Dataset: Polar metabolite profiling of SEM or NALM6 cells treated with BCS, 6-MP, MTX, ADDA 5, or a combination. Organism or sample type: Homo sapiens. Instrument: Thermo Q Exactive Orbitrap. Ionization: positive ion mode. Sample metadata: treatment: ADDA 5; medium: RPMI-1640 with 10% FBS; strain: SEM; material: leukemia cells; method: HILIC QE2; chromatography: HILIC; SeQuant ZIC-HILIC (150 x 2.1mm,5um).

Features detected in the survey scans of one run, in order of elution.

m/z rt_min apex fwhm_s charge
170.950 18.88 3.6e5 28 -
949.264 18.88 3.6e5 9 -
823.293 18.88 3.4e5 19 -
689.772 18.88 3.3e5 19 -
929.759 18.88 3.1e5 28 -
531.329 18.88 2.7e5 25 -
961.727 18.88 2.6e5 23 -
699.767 18.88 2.5e5 26 -
854.292 18.88 2.4e5 7 -
234.821 18.88 2.2e5 26 -
275.029 18.88 2.0e5 29 -
226.936 18.88 2.0e5 32 -
209.972 18.88 1.5e5 15 -
128.943 18.91 6.7e5 25 -
890.699 18.91 4.0e5 23 -
677.310 18.91 3.3e5 22 -
104.008 18.91 2.0e5 36 -
544.797 18.91 2.0e5 13 -
234.898 18.91 1.4e5 10 -
128.940 18.93 3.3e5 30 -
163.133 18.93 1.8e5 17 -
170.096 18.93 1.8e5 65 -
163.112 18.95 1.9e5 65 -
179.064 18.95 1.8e5 64 -
136.062 18.95 1.4e5 64 -
298.922 18.95 1.1e5 12 -
128.916 18.98 3.1e5 19 -
159.113 18.98 2.2e5 68 -
125.071 18.98 2.0e5 56 -
398.871 18.98 1.9e5 4 -
88.021 18.98 1.6e5 75 -
191.164 18.98 1.4e5 65 -
72.081 19.00 2.2e5 118 -
795.736 19.00 1.4e5 7 -
167.154 19.00 1.2e5 62 -
123.055 19.00 1.1e5 62 -
89.107 19.00 9.9e4 34 -
425.286 19.00 8.9e4 21 -
128.937 19.03 2.6e5 13 -
316.187 19.03 2.2e5 29 -
214.090 19.03 1.5e5 64 -
186.944 19.05 2.8e5 32 -
128.941 19.05 1.7e5 7 -
180.964 19.05 1.5e5 21 -
186.912 19.05 9.8e4 10 -
84.963 19.08 2.2e5 7 -
310.877 19.08 9.2e4 7 -
164.920 19.10 1.6e5 18 -
184.181 19.10 1.6e5 62 -
420.331 19.10 1.4e5 62 -
136.112 19.12 1.2e5 58 -
140.971 19.15 2.0e5 13 -
147.168 19.15 1.4e5 62 -
277.199 19.15 1.4e5 56 -
157.134 19.15 1.1e5 55 -
793.764 19.17 8.9e4 9 -
296.131 19.20 1.2e5 61 -
200.184 19.20 1.0e5 59 -
144.982 19.20 9.5e4 53 -
158.154 19.22 1.6e5 66 -
172.133 19.22 9.2e4 55 -
185.092 19.25 1.2e5 62 -
135.080 19.27 5.1e5 351 1
674.746 19.27 2.3e5 9 -
652.767 19.27 1.4e5 9 -
780.711 19.27 1.0e5 9 -
714.740 19.27 1.0e5 9 -
714.765 19.27 9.8e4 9 -
436.840 19.27 9.6e4 12 -
776.766 19.27 8.6e4 8 -
396.847 19.30 1.1e6 11 1
462.819 19.30 7.6e5 11 -
502.812 19.30 5.2e5 11 -
568.783 19.30 4.5e5 11 -
418.855 19.30 2.3e5 9 -
608.776 19.30 2.1e5 9 -
174.128 19.30 2.1e5 66 -
524.820 19.30 1.6e5 11 -
630.783 19.30 1.5e5 9 -
608.802 19.30 1.3e5 11 -
546.803 19.30 1.2e5 11 -
692.783 19.30 1.2e5 9 -
268.902 19.30 1.2e5 11 -
586.820 19.30 1.0e5 12 -
111.055 19.30 9.6e4 53 -
670.802 19.30 9.4e4 9 -
184.920 19.32 1.1e6 14 -
334.873 19.32 2.4e5 12 -
224.912 19.32 2.1e5 11 -
440.838 19.32 1.6e5 12 -
624.748 19.32 1.5e5 8 -
690.721 19.32 1.3e5 9 -
228.195 19.32 1.3e5 66 -
150.027 19.32 1.2e5 64 -
330.876 19.32 1.0e5 14 -
502.838 19.32 1.0e5 14 -
624.775 19.32 8.6e4 8 -
162.899 19.35 9.3e5 6 -
412.821 19.35 6.5e5 11 -
478.793 19.35 5.0e5 9 -
